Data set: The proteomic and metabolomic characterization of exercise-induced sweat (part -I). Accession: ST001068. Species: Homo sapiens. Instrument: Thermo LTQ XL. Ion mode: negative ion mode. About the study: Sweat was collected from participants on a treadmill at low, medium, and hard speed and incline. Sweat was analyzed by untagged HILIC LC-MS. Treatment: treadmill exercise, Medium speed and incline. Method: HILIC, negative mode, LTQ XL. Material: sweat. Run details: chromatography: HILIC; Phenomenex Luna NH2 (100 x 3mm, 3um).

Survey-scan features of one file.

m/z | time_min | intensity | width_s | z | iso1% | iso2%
144.993 | 18.34 | 2.1e4 | 2 | - | - | -
128.960 | 18.37 | 4.3e4 | 7 | - | - | -
128.036 | 18.37 | 3.1e4 | 2 | - | - | -
129.056 | 18.39 | 3.6e4 | 17 | - | - | -
100.961 | 18.44 | 4.5e4 | 23 | - | - | -
186.809 | 18.45 | 2.8e4 | 1 | - | - | -
135.030 | 18.47 | 2.1e4 | 1 | - | - | -
257.070 | 18.49 | 4.3e4 | 6 | - | - | -
186.803 | 18.49 | 3.4e4 | 1 | - | - | -
129.056 | 18.51 | 3.0e4 | 6 | - | - | -
193.053 | 18.51 | 2.6e4 | 3 | - | - | -
100.961 | 18.55 | 4.1e4 | 42 | - | - | -
129.056 | 18.57 | 3.1e4 | 2 | - | - | -
135.030 | 18.59 | 2.4e4 | 2 | - | - | -
128.036 | 18.59 | 2.2e4 | 2 | - | - | -
186.803 | 18.59 | 3.3e4 | 1 | - | - | -
257.070 | 18.60 | 4.9e4 | 32 | - | - | -
186.791 | 18.63 | 2.8e4 | 1 | - | - | -
186.824 | 18.66 | 2.8e4 | 2 | - | - | -
193.055 | 18.69 | 2.6e4 | 3 | - | - | -
128.037 | 18.71 | 2.5e4 | 1 | - | - | -
129.056 | 18.76 | 3.2e4 | 6 | - | - | -
166.015 | 18.82 | 3.5e4 | 3 | - | - | -
186.809 | 18.85 | 2.9e4 | 1 | - | - | -
193.054 | 18.86 | 2.4e4 | 1 | - | - | -
129.056 | 18.89 | 3.4e4 | 1 | - | - | -
128.960 | 18.90 | 4.3e4 | 32 | - | - | -
128.036 | 18.90 | 2.1e4 | 2 | - | - | -
193.054 | 18.93 | 2.7e4 | 2 | - | - | -
186.810 | 18.97 | 3.3e4 | 4 | - | - | -
129.056 | 18.97 | 2.7e4 | 4 | - | - | -
186.793 | 19.05 | 3.2e4 | 2 | - | - | -
193.053 | 19.12 | 3.0e4 | 2 | - | - | -
186.805 | 19.15 | 3.2e4 | 2 | - | - | -
129.056 | 19.20 | 3.0e4 | 18 | - | - | -
257.070 | 19.20 | 4.2e4 | 13 | - | - | -
186.808 | 19.28 | 3.0e4 | 2 | - | - | -
193.054 | 19.30 | 3.3e4 | 1 | - | - | -
128.960 | 19.39 | 4.6e4 | 37 | - | - | -
128.036 | 19.46 | 2.4e4 | 2 | - | - | -
137.010 | 19.49 | 3.1e4 | 4 | - | - | -
100.961 | 19.49 | 4.4e4 | 20 | - | - | -
129.056 | 19.51 | 2.4e4 | 3 | - | - | -
135.031 | 19.52 | 2.1e4 | 2 | - | - | -
186.813 | 19.54 | 2.8e4 | 3 | - | - | -
129.056 | 19.60 | 2.8e4 | 4 | - | - | -
128.960 | 19.64 | 4.3e4 | 3 | - | - | -
129.056 | 19.69 | 3.0e4 | 5 | - | - | -
186.821 | 19.71 | 2.2e4 | 2 | - | - | -
100.962 | 19.77 | 3.2e4 | 1 | - | - | -
186.812 | 19.81 | 2.4e4 | 1 | - | - | -
129.057 | 19.83 | 3.1e4 | 4 | - | - | -
128.036 | 19.87 | 2.3e4 | 2 | - | - | -
129.056 | 19.88 | 2.9e4 | 1 | - | - | -
128.960 | 19.88 | 5.3e4 | 10 | - | - | -
193.054 | 19.89 | 2.2e4 | 1 | - | - | -
186.806 | 19.92 | 3.1e4 | 3 | - | - | -
257.070 | 19.97 | 5.5e4 | 35 | - | - | -
186.810 | 19.98 | 2.9e4 | 2 | - | - | -
186.806 | 20.02 | 3.2e4 | 1 | - | - | -
128.036 | 20.04 | 2.4e4 | 2 | - | - | -
129.056 | 20.08 | 3.4e4 | 6 | - | - | -
193.054 | 20.09 | 2.2e4 | 2 | - | - | -
186.828 | 20.13 | 2.0e4 | 2 | - | - | -
186.796 | 20.15 | 2.6e4 | 2 | - | - | -
186.808 | 20.16 | 2.9e4 | 2 | - | - | -
129.056 | 20.20 | 2.6e4 | 3 | - | - | -
137.009 | 20.24 | 3.2e4 | 2 | - | - | -
129.056 | 20.29 | 2.4e4 | 2 | - | - | -
186.816 | 20.30 | 3.6e4 | 2 | - | - | -
128.960 | 20.34 | 4.6e4 | 68 | - | - | -
193.054 | 20.41 | 3.0e4 | 3 | - | - | -
129.056 | 20.42 | 2.6e4 | 3 | - | - | -
100.961 | 20.44 | 3.8e4 | 48 | - | - | -
186.809 | 20.47 | 2.9e4 | 4 | - | - | -
193.054 | 20.60 | 2.4e4 | 2 | - | - | -
129.056 | 20.60 | 2.8e4 | 10 | - | - | -
186.800 | 20.68 | 2.6e4 | 3 | - | - | -
193.054 | 20.77 | 2.3e4 | 3 | - | - | -
186.804 | 20.79 | 2.9e4 | 2 | - | - | -
193.055 | 20.92 | 2.7e4 | 7 | - | - | -
257.069 | 20.93 | 4.3e4 | 2 | - | - | -
128.036 | 20.95 | 2.3e4 | 3 | - | - | -
100.961 | 21.00 | 4.0e4 | 31 | - | - | -
257.071 | 21.06 | 2.9e4 | 2 | - | - | -
186.800 | 21.12 | 2.8e4 | 3 | - | - | -
129.056 | 21.13 | 3.2e4 | 10 | - | - | -
135.030 | 21.15 | 2.8e4 | 2 | - | - | -
193.054 | 21.18 | 2.3e4 | 3 | - | - | -
128.036 | 21.26 | 2.0e4 | 2 | - | - | -
186.798 | 21.28 | 2.5e4 | 2 | - | - | -
129.057 | 21.35 | 3.0e4 | 2 | - | - | -
